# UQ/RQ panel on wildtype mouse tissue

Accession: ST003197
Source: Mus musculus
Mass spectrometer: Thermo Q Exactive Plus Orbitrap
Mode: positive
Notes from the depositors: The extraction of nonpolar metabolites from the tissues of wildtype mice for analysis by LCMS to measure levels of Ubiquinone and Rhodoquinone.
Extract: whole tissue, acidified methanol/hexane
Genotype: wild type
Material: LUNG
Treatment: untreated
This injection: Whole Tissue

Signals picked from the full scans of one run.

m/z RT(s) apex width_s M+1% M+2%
666.608 368 3.9e4 17 46 -
611.589 368 3.5e4 39 - -
681.491 368 2.6e4 44 - -
636.590 369 3.1e4 17 - -
871.727 369 2.2e4 4 - -
814.645 369 1.7e4 12 69 -
969.725 370 2.6e4 17 84 -
737.555 370 2.4e4 6 - -
642.600 370 1.6e4 19 - -
924.768 371 2.2e4 10 - -
902.705 371 2.1e4 6 - -
927.734 372 4.2e4 20 74 45
679.467 372 2.4e4 5 - -
793.555 372 2.0e4 36 - -
971.734 372 1.8e4 23 68 52
743.419 372 1.7e4 9 - -
840.681 372 1.6e4 2 - -
723.500 372 1.6e4 6 - -
671.466 372 1.5e4 18 - -
835.570 372 4.2e4 160 - -
621.438 372 4.1e4 13 - -
879.597 372 3.0e4 10 71 -
931.681 372 2.5e4 36 56 -
731.407 372 2.5e4 23 - -
693.462 372 2.4e4 50 - -
865.683 372 2.2e4 19 - -
792.548 372 2.0e4 6 - -
747.523 372 2.0e4 22 - -
861.628 372 1.9e4 17 - -
845.606 372 1.9e4 5 - -
704.517 372 1.7e4 104 - -
770.605 372 1.7e4 11 - -
800.575 372 1.6e4 8 - -
753.501 372 1.6e4 7 - -
785.588 372 1.6e4 32 - -
952.678 372 1.6e4 6 - -
787.590 372 1.5e4 23 - -
786.592 372 1.5e4 12 - -
820.598 372 1.5e4 17 73 -
962.709 372 1.5e4 16 - -
716.549 373 1.9e4 7 - -
694.634 373 2.7e4 25 - -
670.623 373 2.6e4 14 - -
949.636 373 1.6e4 7 - -
618.626 374 1.5e4 11 - -
777.574 375 1.7e4 42 - -
601.528 375 4.0e4 5 - -
650.433 375 2.7e4 11 62 -
676.444 375 1.8e4 7 - -
716.557 375 1.6e4 15 - -
925.232 375 1.6e4 5 81 -
677.461 376 2.3e4 4 - -
647.477 376 2.3e4 34 - -
670.425 376 2.1e4 30 - -
774.448 376 4.1e4 21 - -
936.714 376 4.1e4 141 - -
649.432 376 3.2e4 59 - -
858.671 376 2.9e4 15 - -
951.667 376 2.5e4 22 - -
961.705 376 2.2e4 7 - -
931.672 376 2.0e4 4 - -
967.647 376 2.0e4 30 - -
963.706 376 1.6e4 17 - -
631.631 376 1.5e4 20 - -
905.772 377 3.9e4 4 - -
853.737 377 3.1e4 7 - -
723.494 377 1.8e4 9 - -
751.503 377 1.5e4 5 - -
930.734 377 1.5e4 5 - -
855.743 378 1.8e4 4 - -
912.223 378 1.6e4 6 70 -
840.664 378 1.5e4 7 - -
871.720 379 3.2e4 9 - -
624.418 379 1.9e4 9 - -
866.693 379 1.8e4 13 - -
614.489 379 1.7e4 17 - -
770.613 379 1.5e4 7 - -
621.426 379 3.1e4 6 - -
801.601 379 2.9e4 107 - -
840.676 379 1.7e4 3 - -
816.670 379 1.6e4 7 - -
861.617 380 2.0e4 9 - -
844.685 381 1.8e4 7 - -
813.624 381 1.8e4 23 - -
788.608 381 1.7e4 15 - -
618.627 381 1.5e4 20 - -
837.575 381 1.7e4 10 - -
955.748 381 1.5e4 4 - -
732.550 382 1.8e4 105 - -
925.684 382 1.6e4 4 - -
905.632 384 2.1e4 7 - -
751.518 384 1.8e4 9 - -
855.632 384 1.5e4 7 - -
737.554 384 2.8e4 115 - -
707.476 384 1.7e4 66 - -
971.748 384 1.7e4 11 - -
731.545 384 1.6e4 24 - -
633.448 384 1.5e4 17 - -
945.734 385 3.7e4 17 - -
871.716 385 2.6e4 6 - -
924.803 385 2.2e4 10 - -
925.779 386 1.5e4 6 - -
929.753 386 2.0e4 5 - -
904.742 386 1.6e4 6 - -
811.560 387 1.7e4 6 - -
941.730 388 2.3e4 16 - -
699.400 388 2.3e4 68 - -
818.474 388 1.9e4 20 - -
866.701 388 1.8e4 3 - -
947.746 388 1.8e4 7 - -
967.664 388 1.6e4 6 - -
953.727 388 1.6e4 6 - -
839.650 388 1.6e4 8 - -
863.616 388 2.8e4 62 61 -
934.697 388 2.8e4 54 - -
946.728 388 2.7e4 17 50 -
905.644 388 2.7e4 14 - -
918.708 388 2.5e4 22 - -
931.685 388 2.3e4 17 59 -
949.666 388 2.1e4 27 - -
861.629 388 2.0e4 6 - -
799.570 388 1.9e4 11 - -
926.680 388 1.7e4 22 - -
899.754 388 1.6e4 4 - -
614.484 388 1.6e4 7 - -
671.457 388 1.5e4 6 - -
953.711 388 1.5e4 27 - -
908.681 389 3.5e4 33 - -
915.713 389 2.4e4 12 - -
858.670 389 2.4e4 58 - -
636.587 389 2.2e4 10 - -
814.646 389 1.9e4 10 - -
658.508 389 1.8e4 7 - -
928.715 389 1.8e4 18 - -
747.528 389 1.7e4 26 - -
802.592 389 1.7e4 22 - -
856.660 389 1.5e4 8 - -
751.507 389 1.5e4 9 - -
688.524 389 2.0e4 41 - -
723.507 389 1.7e4 21 - -
861.603 390 1.6e4 9 - -
877.734 391 1.5e4 7 - -
817.472 391 3.7e4 8 - -
793.565 391 1.8e4 11 52 -
908.688 392 3.3e4 15 - -
818.445 392 2.1e4 4 - -
914.727 392 2.1e4 5 - -
673.505 392 1.6e4 14 - -
843.679 392 1.5e4 4 - -
731.425 392 1.5e4 3 46 -
698.657 393 2.0e4 6 - -
624.597 393 2.0e4 41 - -
757.462 394 1.8e4 4 - -
664.625 394 3.1e4 37 - -
889.663 394 2.1e4 28 - -
866.708 394 1.7e4 4 - -
830.643 394 1.5e4 44 - -
621.428 395 2.9e4 4 - -
861.626 395 1.8e4 6 - -
642.508 395 1.7e4 79 - -
845.621 395 1.5e4 31 - -
694.635 397 2.5e4 15 - -
727.464 397 1.7e4 11 - -
880.629 397 4.5e4 21 - -
621.435 397 3.2e4 9 - -
865.679 397 2.0e4 16 - -
881.652 398 3.7e4 4 60 -
774.448 398 3.4e4 24 - -
670.624 398 2.3e4 23 - -
731.419 398 2.0e4 2 - -
837.575 398 1.9e4 9 - -
842.679 398 1.9e4 30 - -
814.659 398 1.7e4 12 - -
855.652 399 1.9e4 4 83 -
698.661 399 2.1e4 33 - -
652.627 399 2.1e4 27 - -
649.434 400 2.7e4 4 - -
892.687 400 2.2e4 6 - -
672.533 400 2.1e4 42 - -
601.516 400 2.0e4 4 - -
750.522 400 1.9e4 26 - -
773.560 400 1.6e4 47 - -
881.640 400 3.8e4 3 - -
682.637 400 2.7e4 35 54 -
931.675 400 2.2e4 9 - -
658.507 400 1.7e4 9 - -
753.505 400 1.5e4 15 - -
665.629 401 1.8e4 31 - -
757.460 402 1.6e4 7 - -
945.722 402 1.5e4 25 - -
950.648 402 1.5e4 4 - -
813.628 402 1.5e4 11 - -
679.473 402 2.8e4 32 - -
658.515 403 1.6e4 12 - -
915.709 404 2.0e4 6 - -
626.402 404 2.5e4 39 - -
858.657 404 2.0e4 5 - -
926.701 404 1.9e4 12 - -
964.715 404 1.8e4 14 84 -
947.751 405 2.9e4 9 - -
